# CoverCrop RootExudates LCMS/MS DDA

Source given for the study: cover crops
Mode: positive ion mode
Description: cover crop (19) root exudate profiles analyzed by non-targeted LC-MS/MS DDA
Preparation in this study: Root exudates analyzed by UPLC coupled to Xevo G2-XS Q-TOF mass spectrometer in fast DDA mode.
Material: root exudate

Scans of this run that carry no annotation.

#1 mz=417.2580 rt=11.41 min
Mass = 111.0089, 129.0190, 130.0204, 139.0026, 147.0315, 157.0051, 157.0164, 175.0295, 185.0848
norm. int. = 13, 100, 5, 46, 3, 4, 15, 3, 19

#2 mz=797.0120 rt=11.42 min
Mass = 275.1868, 381.2196, 393.2694, 414.1433, 440.2867, 467.1411, 507.3807, 676.0162, 740.4017, 756.9482, 761.6235, 773.3129, 783.1290, 797.0153
norm. int. = 2, 6, 2, 2, 10, 2, 3, 2, 2, 3, 2, 2, 2, 100

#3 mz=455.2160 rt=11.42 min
Mass = 98.0735, 133.0966, 145.1026, 149.0535, 203.1862, 225.0546, 265.1227, 285.1871, 322.3102, 342.1108, 405.2463, 411.3048, 437.3409, 455.2096
norm. int. = 47, 61, 49, 44, 53, 100, 86, 81, 51, 51, 46, 61, 85, 83

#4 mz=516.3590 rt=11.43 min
Mass = 83.0858, 100.1128, 203.0903, 318.8575, 321.1569, 384.1029, 399.2785, 422.1910, 451.9562, 475.2473, 516.3578
norm. int. = 10, 100, 3, 2, 4, 3, 2, 3, 3, 2, 3

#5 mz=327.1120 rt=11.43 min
Mass = 89.0570, 91.0200, 100.0796, 106.0743, 115.9605, 119.0852, 123.0787, 154.0017, 154.0455, 157.0698, 207.0676, 286.1077, 304.1269, 310.1454
norm. int. = 75, 58, 58, 67, 100, 50, 62, 54, 63, 58, 50, 63, 50, 52

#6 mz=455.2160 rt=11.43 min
Mass = 131.0883, 133.1019, 146.9406, 159.1176, 161.0733, 191.0828, 207.1752, 236.0682, 256.1242, 325.2654, 356.3197, 366.1230, 409.2923, 437.3663
norm. int. = 41, 56, 35, 37, 52, 51, 35, 35, 36, 39, 41, 45, 100, 47

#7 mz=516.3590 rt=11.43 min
Mass = 83.0831, 100.1135, 101.1200, 396.0675, 516.3657
norm. int. = 3, 100, 8, 2, 6

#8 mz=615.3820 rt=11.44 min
Mass = 164.1132, 193.1409, 329.1532, 337.2089, 343.7145, 345.2429, 366.2273, 413.2990, 439.2613, 439.2809, 446.8376, 505.8170, 515.3333, 524.6209
norm. int. = 46, 100, 53, 56, 74, 81, 55, 46, 47, 83, 60, 46, 89, 74

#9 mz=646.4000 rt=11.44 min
Mass = 101.0646, 150.0987, 175.1499, 361.2343, 365.2840, 377.2305, 469.5164, 526.8039, 544.9700, 562.2275, 625.1846, 630.1991, 635.0487, 646.4034
norm. int. = 8, 9, 13, 6, 5, 8, 9, 6, 6, 10, 7, 7, 5, 100

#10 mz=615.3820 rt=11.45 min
Mass = 89.0637, 89.0742, 199.1013, 213.1174, 250.0570, 259.1701, 273.1705, 388.2348, 417.2421, 466.3088, 475.3497, 546.3719, 547.3779, 562.3548
norm. int. = 21, 20, 29, 25, 28, 22, 21, 25, 24, 24, 100, 24, 32, 24

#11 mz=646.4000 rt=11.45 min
Mass = 175.1305, 305.2331, 339.2242, 340.2685, 427.2292, 562.3604, 567.1693, 573.8683, 577.3835, 584.9908, 607.6956, 629.3655, 637.7942, 646.4076
norm. int. = 12, 13, 9, 8, 12, 8, 17, 8, 9, 8, 9, 9, 8, 100

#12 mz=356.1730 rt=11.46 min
Mass = 105.0328, 105.0417, 185.0505, 193.0916, 196.0762, 225.1637, 256.1157, 260.1293, 260.1423, 274.1239, 314.2885, 338.1846, 338.1987, 339.1932
norm. int. = 19, 6, 5, 5, 100, 7, 7, 6, 9, 41, 5, 8, 8, 7

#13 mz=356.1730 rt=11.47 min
Mass = 77.0396, 105.0362, 177.1721, 191.1088, 196.0761, 196.0872, 197.0804, 256.1128, 256.1225, 274.1215, 315.2410, 316.2889, 338.1661, 338.1921
norm. int. = 13, 27, 17, 14, 100, 28, 15, 48, 35, 17, 14, 14, 20, 20

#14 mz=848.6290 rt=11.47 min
Mass = 89.0555, 89.0607, 89.0703, 117.0882, 133.0842, 177.1113, 265.1731, 285.2845, 286.2831, 309.1969, 329.3033, 831.6057, 832.6127, 848.6323
norm. int. = 3, 6, 3, 5, 17, 4, 3, 9, 3, 3, 5, 23, 8, 100

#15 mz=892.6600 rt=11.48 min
Mass = 133.0854, 177.1147, 221.1413, 309.1872, 329.3047, 329.3181, 461.3813, 679.4139, 870.3668, 875.6174, 875.6410, 875.6635, 876.6402, 892.6561
norm. int. = 10, 4, 3, 3, 6, 4, 3, 4, 4, 7, 7, 3, 8, 100

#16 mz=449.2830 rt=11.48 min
Mass = 107.0872, 117.0989, 133.0971, 211.0946, 217.1102, 251.1228, 289.1726, 333.1953, 333.2121, 349.1971, 375.1927, 431.1213, 431.2701, 432.2825
norm. int. = 52, 28, 41, 24, 27, 44, 31, 40, 24, 46, 26, 42, 100, 43

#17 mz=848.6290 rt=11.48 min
Mass = 89.0641, 117.0954, 133.0891, 140.0752, 175.0964, 177.1117, 241.2526, 265.1643, 285.2784, 353.2149, 831.6132, 832.6053, 842.8704, 848.6293
norm. int. = 3, 2, 14, 2, 2, 5, 3, 6, 4, 3, 31, 9, 2, 100

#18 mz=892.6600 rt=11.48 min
Mass = 89.0583, 89.0668, 99.1255, 133.0795, 133.0893, 177.1064, 177.1183, 221.1397, 285.2803, 309.1967, 875.6163, 875.6445, 876.6385, 892.6566
norm. int. = 3, 5, 3, 4, 8, 4, 6, 4, 3, 5, 5, 7, 9, 100

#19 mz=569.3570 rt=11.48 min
Mass = 113.0769, 115.0781, 131.0713, 133.0854, 177.1116, 263.1753, 291.2239, 292.2246, 381.2121, 398.2747, 445.2870, 507.3126, 511.3248, 524.1382
norm. int. = 81, 69, 53, 100, 78, 99, 62, 56, 78, 52, 66, 60, 75, 55

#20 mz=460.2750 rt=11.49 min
Mass = 121.1014, 133.0754, 177.1590, 181.0959, 196.0821, 265.1008, 265.1196, 329.2888, 403.6727, 409.0158, 417.0204, 431.7386, 442.2854, 443.3680
norm. int. = 87, 65, 76, 83, 78, 68, 74, 61, 91, 100, 78, 65, 67, 63

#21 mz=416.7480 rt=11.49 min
Mass = 69.0711, 85.1034, 97.1012, 203.1455, 208.1562, 276.1801, 292.1953, 294.2298, 296.1051, 301.1620, 369.3235, 377.2003, 377.3170, 399.2020
norm. int. = 56, 31, 48, 31, 43, 32, 34, 100, 34, 36, 32, 74, 35, 45

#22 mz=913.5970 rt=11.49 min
Mass = 157.1273, 367.1191, 386.1900, 421.9880, 450.8340, 542.2759, 751.0127, 762.4492, 769.2832, 773.4642, 796.4798, 832.4686, 854.6118, 913.5940
norm. int. = 2, 1, 2, 2, 4, 2, 2, 3, 1, 2, 1, 2, 2, 100

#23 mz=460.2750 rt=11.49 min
Mass = 173.1263, 189.1397, 243.1481, 265.1092, 266.1656, 281.2435, 284.0923, 303.0402, 334.1080, 343.2999, 343.3126, 412.2058, 429.3207, 443.3128
norm. int. = 62, 29, 56, 100, 38, 36, 53, 31, 29, 43, 93, 37, 29, 69

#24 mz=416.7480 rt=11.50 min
Mass = 117.0831, 127.0832, 133.0823, 177.1608, 185.0874, 187.0094, 216.1771, 218.1364, 233.1140, 233.2006, 248.2046, 302.9113, 381.2842, 399.3254
norm. int. = 58, 73, 77, 50, 100, 52, 54, 73, 50, 46, 46, 90, 92, 54

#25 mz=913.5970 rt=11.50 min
Mass = 133.0843, 288.2630, 557.8181, 779.3334, 823.9058, 826.9932, 855.6122, 877.4232, 883.0311, 886.2612, 887.2128, 895.3600, 896.4265, 913.5958
norm. int. = 1, 1, 2, 2, 1, 2, 1, 2, 2, 2, 1, 2, 2, 100

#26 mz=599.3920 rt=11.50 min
Mass = 164.1105, 167.1415, 171.1057, 186.1224, 235.1632, 244.1672, 266.1818, 300.1338, 321.2401, 345.2129, 408.2700, 564.2917, 573.5192, 576.3760
norm. int. = 55, 40, 43, 50, 40, 43, 65, 37, 43, 42, 53, 59, 37, 100

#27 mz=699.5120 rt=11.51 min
Mass = 89.0605, 111.1190, 133.0816, 133.0887, 133.0947, 135.0865, 177.1127, 177.1215, 285.2773, 441.2766, 571.2874, 659.3081, 677.4008, 699.5137
norm. int. = 56, 13, 42, 100, 28, 16, 62, 16, 20, 14, 28, 13, 17, 12

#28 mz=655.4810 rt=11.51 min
Mass = 89.0582, 117.0929, 133.0859, 133.0950, 177.1151, 178.1169, 184.0803, 258.1472, 285.2847, 477.2468, 483.3574, 483.3846, 484.3706, 638.2919
norm. int. = 28, 19, 100, 54, 33, 13, 28, 11, 14, 20, 25, 29, 14, 13

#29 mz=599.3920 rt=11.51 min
Mass = 133.0870, 152.1191, 177.1183, 207.0664, 215.1460, 221.0959, 283.2178, 379.1930, 482.2434, 490.8507, 501.2824, 524.3357, 545.3374, 562.5233
norm. int. = 32, 41, 38, 41, 39, 38, 32, 34, 47, 50, 35, 100, 34, 37

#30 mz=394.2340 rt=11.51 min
Mass = 93.0742, 100.1147, 103.0643, 121.0660, 130.0468, 134.0913, 147.1233, 157.0982, 195.1749, 208.8935, 209.0803, 254.8754, 351.1853, 394.2299
norm. int. = 50, 34, 50, 41, 35, 34, 46, 32, 41, 41, 43, 100, 32, 37

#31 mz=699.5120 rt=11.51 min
Mass = 85.1073, 89.0612, 117.0909, 131.0699, 133.0865, 134.0880, 175.1411, 177.1144, 177.1212, 178.1153, 219.1230, 221.1348, 285.2866, 633.8997
norm. int. = 6, 21, 5, 5, 100, 6, 6, 20, 6, 7, 8, 6, 10, 6

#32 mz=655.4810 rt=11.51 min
Mass = 71.0909, 89.0606, 89.0659, 117.0876, 133.0871, 159.1027, 177.1192, 197.2240, 221.1369, 221.1461, 241.2524, 245.1466, 483.3678, 484.3885
norm. int. = 28, 19, 37, 11, 100, 8, 23, 10, 10, 10, 8, 10, 45, 12

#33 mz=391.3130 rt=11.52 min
Mass = 71.0838, 89.0603, 89.0678, 90.0632, 107.0875, 133.0848, 151.0914, 151.0981, 156.9788, 224.1047, 251.0490, 265.1970, 283.6919, 309.2566
norm. int. = 18, 100, 22, 11, 6, 37, 12, 7, 6, 6, 11, 7, 8, 7

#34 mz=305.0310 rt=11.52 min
Mass = 81.0716, 107.0850, 107.0906, 121.1040, 135.1187, 149.1318, 163.1513, 175.1633, 177.1698, 203.1841, 205.1041, 259.2392, 259.2541, 260.2444
norm. int. = 42, 47, 55, 55, 89, 63, 64, 45, 88, 87, 41, 100, 41, 54

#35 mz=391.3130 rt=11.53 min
Mass = 69.0708, 85.0990, 89.0605, 97.1009, 133.0881, 135.1163, 167.1177, 177.0307, 219.0217, 251.0789, 304.1109, 338.2030, 369.7315, 373.1985
norm. int. = 10, 15, 100, 7, 19, 6, 10, 5, 7, 6, 6, 6, 6, 7

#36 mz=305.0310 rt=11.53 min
Mass = 69.0703, 93.0688, 95.0839, 109.1064, 147.1153, 149.1325, 159.1257, 163.1463, 177.1670, 191.1506, 205.1370, 223.0874, 259.2368, 270.2314
norm. int. = 48, 32, 58, 32, 47, 63, 100, 45, 47, 76, 39, 31, 70, 34

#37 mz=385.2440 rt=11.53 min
Mass = 133.0568, 139.0965, 147.1284, 157.1027, 165.1019, 212.1459, 213.1264, 241.0950, 253.1502, 257.8771, 303.2141, 345.2494, 357.1940, 368.1227
norm. int. = 39, 56, 49, 48, 100, 61, 41, 48, 36, 51, 97, 97, 39, 61

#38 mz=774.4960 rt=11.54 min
Mass = 132.1103, 133.0831, 177.1153, 219.1273, 233.1746, 307.1766, 521.8058, 529.2480, 546.2925, 664.3386, 693.2565, 710.8823, 758.4249, 774.5025
norm. int. = 3, 1, 1, 3, 2, 1, 2, 1, 1, 1, 1, 1, 1, 100

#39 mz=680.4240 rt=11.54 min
Mass = 98.0606, 175.1425, 231.1621, 265.1711, 275.1139, 394.2414, 416.2845, 455.1139, 525.8322, 600.9453, 612.4174, 617.2184, 657.7131, 680.4209
norm. int. = 4, 4, 4, 4, 5, 3, 4, 4, 5, 4, 7, 4, 6, 100

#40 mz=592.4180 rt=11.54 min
Mass = 117.0558, 171.1218, 173.1514, 236.1034, 332.9217, 333.0590, 341.2410, 364.3415, 373.0884, 402.2703, 407.0139, 488.2843, 563.7767, 573.7169
norm. int. = 52, 64, 45, 62, 100, 62, 47, 47, 65, 50, 50, 65, 47, 85

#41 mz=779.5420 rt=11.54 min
Mass = 367.2062, 440.1881, 515.3826, 554.3755, 572.2433, 633.4660, 641.4457, 652.9539, 686.7639, 734.2906, 739.2316, 746.5004, 771.3356, 779.5511
norm. int. = 2, 2, 2, 1, 2, 2, 2, 1, 2, 2, 2, 2, 1, 100

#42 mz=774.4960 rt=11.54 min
Mass = 117.0925, 133.0910, 159.1389, 177.1155, 199.2100, 272.1297, 409.2206, 449.4442, 483.3782, 543.8403, 671.4886, 692.2926, 769.4624, 774.5000
norm. int. = 1, 1, 3, 1, 1, 1, 1, 1, 2, 1, 1, 1, 1, 100

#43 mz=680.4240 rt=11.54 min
Mass = 114.0624, 207.0633, 233.1765, 280.8518, 295.1408, 321.1366, 465.2630, 480.2935, 577.9090, 594.3896, 627.4138, 640.3246, 643.8517, 662.5467
norm. int. = 30, 28, 43, 44, 29, 37, 30, 100, 41, 59, 71, 74, 31, 44

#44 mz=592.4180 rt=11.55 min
Mass = 146.1154, 227.0541, 301.1801, 309.1514, 347.0770, 369.2562, 401.2323, 467.2683, 551.2967, 555.6331, 563.2994, 572.6902, 573.0157, 592.4171
norm. int. = 9, 7, 10, 9, 8, 9, 11, 9, 10, 10, 14, 12, 9, 100

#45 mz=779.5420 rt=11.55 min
Mass = 140.0662, 200.9551, 340.6879, 357.9919, 371.2313, 372.2885, 507.2976, 584.7957, 613.4631, 700.2894, 721.0336, 769.5327, 771.9240, 779.5494
norm. int. = 3, 3, 6, 3, 3, 3, 2, 3, 3, 3, 2, 3, 2, 100

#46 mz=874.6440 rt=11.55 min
Mass = 81.0754, 99.0814, 157.1201, 157.1278, 231.1738, 389.3103, 564.5221, 574.9494, 632.8604, 742.5332, 824.6636, 857.6165, 857.6591, 874.6429
norm. int. = 13, 8, 11, 28, 8, 8, 7, 8, 7, 9, 8, 7, 8, 100

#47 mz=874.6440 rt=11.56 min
Mass = 99.0818, 115.0778, 117.0926, 157.1192, 157.1301, 159.1403, 215.1654, 219.1667, 273.1932, 437.8705, 829.5875, 857.6075, 857.6279, 874.6544
norm. int. = 20, 33, 28, 70, 30, 12, 76, 13, 12, 12, 17, 15, 13, 100

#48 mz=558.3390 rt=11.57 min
Mass = 151.0731, 151.0825, 173.0948, 234.1562, 281.1125, 281.1245, 418.8206, 445.2936, 487.8246, 500.1241, 513.2921, 525.3540, 535.3532, 549.0070
norm. int. = 22, 21, 17, 24, 100, 88, 28, 21, 23, 19, 19, 96, 17, 22

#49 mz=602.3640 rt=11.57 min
Mass = 97.1104, 150.0225, 182.1248, 216.1145, 221.1633, 275.1354, 302.2141, 323.0025, 365.8607, 418.1414, 471.2357, 511.3702, 581.8677, 585.3635
norm. int. = 68, 49, 47, 100, 32, 51, 32, 35, 46, 42, 35, 38, 35, 49

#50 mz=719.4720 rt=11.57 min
Mass = 131.1047, 186.1269, 244.1753, 278.9675, 367.2881, 446.1757, 506.3613, 520.4261, 548.4705, 578.5347, 622.4889, 673.3992, 686.4411, 719.4698
norm. int. = 10, 13, 10, 9, 8, 11, 14, 14, 13, 9, 8, 9, 15, 100

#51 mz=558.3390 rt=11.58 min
Mass = 100.1191, 135.0982, 151.0371, 151.0831, 173.1399, 207.0955, 250.9472, 281.1139, 351.7589, 378.2239, 417.3730, 460.4319, 513.6668, 525.3463
norm. int. = 21, 28, 14, 15, 15, 16, 34, 100, 15, 25, 22, 21, 33, 93

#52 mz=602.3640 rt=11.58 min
Mass = 175.1929, 207.0591, 222.1091, 222.1308, 335.2396, 350.0231, 407.7411, 482.7495, 483.2680, 543.3289, 545.2764, 585.6168, 600.2024, 602.3630
norm. int. = 10, 7, 10, 14, 7, 19, 7, 8, 8, 8, 10, 7, 8, 100

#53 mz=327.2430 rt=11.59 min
Mass = 67.0539, 67.0609, 79.0571, 82.0714, 95.0802, 95.0874, 96.0928, 107.0867, 109.1038, 109.1102, 193.1256, 199.1559, 228.1724, 310.1826
norm. int. = 45, 25, 24, 23, 21, 27, 38, 21, 100, 33, 19, 33, 18, 27

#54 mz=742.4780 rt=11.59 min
Mass = 131.0775, 133.0874, 166.0911, 207.0710, 283.1792, 306.2043, 465.0984, 535.4642, 593.1489, 656.4494, 690.4393, 701.4019, 719.4409, 725.4474
norm. int. = 77, 38, 33, 34, 38, 36, 100, 67, 37, 41, 33, 63, 39, 32

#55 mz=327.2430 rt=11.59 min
Mass = 65.0387, 67.0501, 67.0571, 81.0739, 107.0880, 109.0995, 113.0486, 123.1175, 145.0495, 185.1386, 198.1337, 245.9636, 256.1415, 287.2446
norm. int. = 31, 18, 100, 63, 18, 37, 19, 37, 18, 19, 19, 24, 18, 30

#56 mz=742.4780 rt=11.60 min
Mass = 131.0772, 215.1405, 248.8240, 271.1803, 299.2582, 485.8256, 493.9314, 529.6797, 570.4064, 608.3148, 637.3564, 696.5188, 698.3661, 742.4778
norm. int. = 47, 47, 56, 98, 43, 47, 42, 42, 37, 36, 65, 82, 59, 100

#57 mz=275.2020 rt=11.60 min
Mass = 95.0907, 107.0870, 109.1066, 123.0782, 134.1098, 137.1369, 145.1015, 165.1317, 176.1511, 219.1173, 234.1517, 246.1287, 260.1428, 261.1527
norm. int. = 22, 27, 45, 21, 23, 37, 26, 41, 28, 20, 61, 24, 34, 100

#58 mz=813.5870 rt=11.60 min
Mass = 81.0673, 115.0717, 157.1237, 164.1031, 186.1239, 189.1560, 208.1392, 233.1835, 273.2152, 478.2806, 617.3394, 630.2080, 768.2814, 790.6486
norm. int. = 10, 14, 100, 18, 12, 11, 11, 11, 17, 13, 14, 10, 10, 11

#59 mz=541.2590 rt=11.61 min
Mass = 230.1264, 272.3256, 354.1155, 365.1019, 390.1154, 424.3278, 441.8001, 457.3430, 459.3016, 473.3385, 473.3574, 482.8135, 500.2199, 500.3303
norm. int. = 49, 53, 57, 78, 53, 60, 99, 62, 97, 49, 51, 65, 64, 100

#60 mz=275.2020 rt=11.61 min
Mass = 67.0527, 81.0718, 95.0858, 137.1332, 145.1064, 165.1198, 165.1308, 231.1052, 234.1280, 246.1287, 247.1428, 260.1409, 261.1503, 261.1602
norm. int. = 43, 50, 100, 36, 34, 35, 88, 35, 34, 48, 34, 32, 46, 50

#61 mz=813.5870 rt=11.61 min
Mass = 57.0313, 99.0842, 101.0925, 101.0992, 115.0734, 117.0907, 157.1232, 157.1308, 215.1653, 253.1776, 532.2745, 685.4244, 773.5227, 784.9086
norm. int. = 16, 26, 13, 12, 18, 30, 100, 35, 16, 13, 12, 13, 17, 15

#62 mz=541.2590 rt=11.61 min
Mass = 168.1066, 238.0394, 241.2782, 305.0962, 379.1603, 383.2002, 387.1658, 459.3123, 473.3609, 479.3839, 501.3154, 503.3107, 524.2976, 532.0636
norm. int. = 39, 33, 39, 53, 41, 49, 37, 37, 34, 47, 30, 100, 30, 32

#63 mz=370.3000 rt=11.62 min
Mass = 85.1009, 86.0967, 95.0899, 97.0646, 132.1012, 133.0978, 133.1115, 161.0594, 171.1220, 217.1157, 238.9670, 330.2721, 354.2116, 370.3003
norm. int. = 12, 100, 12, 14, 86, 11, 20, 12, 15, 11, 12, 15, 12, 77

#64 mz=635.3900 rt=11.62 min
Mass = 259.0822, 335.2178, 344.3298, 454.1215, 472.2608, 473.3217, 507.3512, 542.3306, 551.3158, 558.3935, 589.3347, 607.3132, 607.3444, 621.2053
norm. int. = 71, 79, 73, 80, 75, 91, 79, 68, 89, 91, 66, 73, 100, 93

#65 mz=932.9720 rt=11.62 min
Mass = 60.0560, 101.0627, 102.0594, 208.1447, 475.2054, 507.4397, 541.2930, 591.7607, 644.0657, 683.0663, 727.7021, 914.4977, 916.2435, 932.9642
norm. int. = 2, 2, 2, 3, 2, 2, 2, 4, 2, 2, 2, 2, 2, 100

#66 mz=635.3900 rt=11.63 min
Mass = 87.0819, 98.9218, 113.1115, 173.1180, 204.1436, 428.3245, 437.8226, 442.7050, 527.2792, 595.3860, 600.4897, 601.3492, 607.3130, 618.5885
norm. int. = 43, 46, 74, 66, 82, 44, 100, 46, 47, 54, 60, 56, 45, 45

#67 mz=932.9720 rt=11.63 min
Mass = 101.0608, 159.1041, 275.1880, 276.1663, 450.1849, 488.2264, 547.3270, 560.7670, 570.0892, 584.8749, 615.8145, 675.4162, 865.2305, 932.9620
norm. int. = 12, 2, 3, 4, 5, 4, 4, 4, 3, 5, 3, 3, 4, 100

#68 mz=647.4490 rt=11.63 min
Mass = 101.0607, 117.0887, 237.1545, 253.1478, 315.1299, 317.2091, 354.8768, 383.2055, 393.1982, 461.2910, 544.3111, 600.3833, 600.8881, 630.6294
norm. int. = 64, 61, 100, 55, 56, 56, 88, 55, 62, 64, 58, 95, 71, 67

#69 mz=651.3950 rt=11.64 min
Mass = 87.0460, 117.0909, 215.1742, 227.1932, 233.1779, 428.2463, 443.2462, 477.2999, 477.3160, 523.2944, 569.0884, 587.7280, 616.4564, 635.5126
norm. int. = 65, 100, 63, 82, 67, 88, 65, 68, 59, 61, 76, 74, 78, 69

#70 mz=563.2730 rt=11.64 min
Mass = 83.0869, 151.1202, 165.9272, 191.1319, 253.1136, 285.1218, 341.2250, 367.2349, 441.7935, 441.8094, 481.2842, 483.1549, 523.2394, 544.0037
norm. int. = 46, 39, 42, 40, 63, 57, 43, 41, 92, 100, 49, 43, 52, 58

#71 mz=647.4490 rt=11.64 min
Mass = 101.0600, 117.0932, 173.1204, 175.1373, 232.0044, 389.2515, 414.3083, 447.2828, 482.3058, 489.3525, 561.6486, 614.8113, 620.4025, 621.4146
norm. int. = 35, 49, 68, 39, 35, 41, 100, 33, 36, 41, 48, 33, 39, 64

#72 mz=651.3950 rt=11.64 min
Mass = 133.0873, 139.1505, 175.1395, 177.1144, 239.0591, 265.1766, 335.3546, 353.2403, 371.2543, 477.3235, 577.8451, 598.9170, 621.3685, 629.3889
norm. int. = 63, 29, 100, 37, 35, 31, 50, 43, 76, 36, 31, 43, 43, 76

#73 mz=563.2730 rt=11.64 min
Mass = 95.0839, 133.0906, 210.1583, 259.1731, 277.8898, 293.1257, 310.3113, 346.2867, 350.1805, 358.2366, 433.3383, 441.8121, 477.2389, 547.5299
norm. int. = 56, 74, 60, 60, 61, 68, 70, 56, 98, 67, 58, 86, 100, 75

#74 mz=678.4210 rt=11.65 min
Mass = 258.8198, 291.1681, 344.2703, 424.7615, 429.2053, 434.3029, 436.2324, 580.4962, 592.4852, 625.9271, 642.4334, 657.3201, 657.9137, 675.8371
norm. int. = 63, 73, 69, 71, 62, 58, 77, 63, 60, 100, 77, 69, 90, 69

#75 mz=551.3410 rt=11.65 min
Mass = 119.0903, 184.1408, 283.2543, 283.2631, 335.2024, 370.1696, 395.3255, 397.2401, 454.2763, 499.7976, 510.2713, 512.3198, 512.3333, 513.3138
norm. int. = 75, 49, 48, 68, 51, 40, 46, 47, 64, 100, 76, 83, 93, 44

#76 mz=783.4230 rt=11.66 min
Mass = 152.0535, 215.1847, 321.2841, 596.3287, 634.2920, 654.3723, 682.6233, 740.2068, 740.5232, 743.0588, 746.1989, 766.5253, 772.2897, 783.4285
norm. int. = 3, 3, 4, 3, 3, 5, 7, 5, 3, 4, 4, 3, 3, 100

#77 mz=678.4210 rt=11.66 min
Mass = 81.0709, 89.0595, 103.0736, 133.0724, 268.1533, 371.1346, 536.2885, 544.5321, 565.6618, 571.3065, 639.1987, 648.7402, 649.9196, 666.2291
norm. int. = 35, 38, 46, 35, 100, 39, 42, 37, 43, 40, 48, 34, 60, 37

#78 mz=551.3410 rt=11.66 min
Mass = 215.0965, 217.1025, 265.1031, 269.1332, 283.2534, 283.2647, 305.1984, 335.2066, 348.2368, 490.3099, 510.3280, 512.3329, 512.8319, 525.6754
norm. int. = 30, 62, 39, 35, 51, 71, 35, 48, 33, 32, 36, 88, 100, 39

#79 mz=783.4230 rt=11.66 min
Mass = 87.0446, 197.7832, 217.0885, 220.1896, 342.1964, 391.1322, 533.3339, 544.3917, 661.0803, 698.4982, 729.4528, 731.3799, 757.4536, 767.2108
norm. int. = 31, 48, 29, 100, 47, 35, 29, 29, 29, 39, 35, 30, 30, 59

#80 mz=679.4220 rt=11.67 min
Mass = 117.0882, 223.8134, 267.1950, 439.2152, 521.4607, 539.4172, 539.4376, 556.3223, 561.6534, 595.6992, 597.1882, 650.4349, 650.7503, 679.4281
norm. int. = 2, 3, 2, 3, 1, 2, 3, 2, 1, 2, 1, 2, 2, 100

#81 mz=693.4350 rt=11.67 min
Mass = 187.1378, 223.1658, 399.1204, 427.2328, 532.3412, 551.4929, 630.9550, 632.4261, 644.4153, 650.4349, 651.3405, 652.3644, 664.4652, 676.4708
norm. int. = 100, 59, 52, 74, 48, 46, 46, 100, 52, 55, 77, 57, 54, 75

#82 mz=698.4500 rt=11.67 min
Mass = 147.0907, 208.1482, 337.1009, 374.2586, 429.2878, 482.2996, 522.2142, 609.8736, 664.4127, 664.4372, 671.4406, 677.4464, 681.9396, 698.4426
norm. int. = 29, 29, 27, 29, 36, 32, 83, 39, 33, 75, 82, 28, 51, 100

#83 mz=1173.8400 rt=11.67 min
Mass = 315.1462, 349.0332, 485.3049, 806.9084, 864.4687, 871.9442, 889.0942, 919.4412, 932.4997, 944.5901, 958.6042, 974.3808, 1142.5933, 1155.4431
norm. int. = 53, 45, 78, 71, 71, 48, 45, 60, 62, 53, 62, 71, 100, 91

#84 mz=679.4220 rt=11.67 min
Mass = 159.0743, 383.3098, 407.2316, 425.3163, 492.3287, 499.2043, 539.4202, 544.4174, 555.3003, 595.1729, 643.3779, 649.8989, 659.2407, 679.4147
norm. int. = 6, 3, 4, 5, 4, 4, 5, 7, 7, 5, 3, 4, 5, 100

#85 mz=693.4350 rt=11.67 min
Mass = 159.0744, 368.2035, 430.2716, 537.3098, 545.4291, 566.3997, 607.3353, 632.4052, 644.3911, 644.9089, 651.3502, 652.4003, 653.3947, 679.4534
norm. int. = 26, 20, 17, 18, 19, 19, 21, 52, 18, 100, 19, 21, 26, 21

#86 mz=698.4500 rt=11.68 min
Mass = 99.0810, 193.1314, 238.1414, 244.1716, 283.2638, 300.1758, 335.0740, 521.5145, 600.3835, 619.3098, 629.3394, 634.0781, 666.6883, 698.4592
norm. int. = 15, 18, 16, 20, 22, 14, 17, 20, 40, 17, 17, 14, 34, 100

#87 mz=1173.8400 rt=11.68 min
Mass = 748.3772, 759.4362, 818.9858, 819.1453, 837.6150, 1036.3182, 1038.3649, 1063.0166, 1078.1235, 1092.3392, 1109.1023, 1111.9231, 1154.1859, 1158.7063
norm. int. = 54, 79, 63, 56, 46, 51, 49, 46, 84, 100, 49, 58, 96, 51

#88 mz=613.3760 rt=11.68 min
Mass = 177.1131, 191.1243, 192.1312, 221.1388, 235.0885, 316.2371, 351.3380, 371.2483, 412.2706, 456.9602, 473.3384, 515.2762, 534.3112, 575.8864
norm. int. = 40, 45, 46, 59, 39, 40, 41, 41, 45, 100, 73, 42, 66, 40

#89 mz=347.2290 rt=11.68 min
Mass = 135.0805, 135.1249, 138.1401, 149.0896, 149.0959, 149.1102, 158.1108, 160.1326, 161.0390, 177.1346, 204.1474, 273.1335, 291.2021, 332.2124
norm. int. = 100, 11, 12, 9, 15, 11, 11, 16, 12, 14, 9, 9, 29, 10

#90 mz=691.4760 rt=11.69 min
Mass = 89.0610, 91.0558, 249.1703, 353.2382, 387.2577, 422.7834, 423.1710, 490.3172, 521.3446, 551.4780, 551.5018, 551.5186, 644.4132, 668.3975
norm. int. = 46, 30, 31, 48, 44, 32, 30, 43, 30, 44, 79, 47, 100, 37

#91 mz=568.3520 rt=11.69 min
Mass = 89.0585, 219.0902, 247.8926, 401.1821, 424.2580, 429.2151, 473.6644, 487.4582, 499.3214, 504.2833, 511.8464, 519.8080, 522.3980, 523.1487
norm. int. = 75, 48, 50, 58, 73, 47, 100, 45, 52, 65, 67, 52, 60, 65
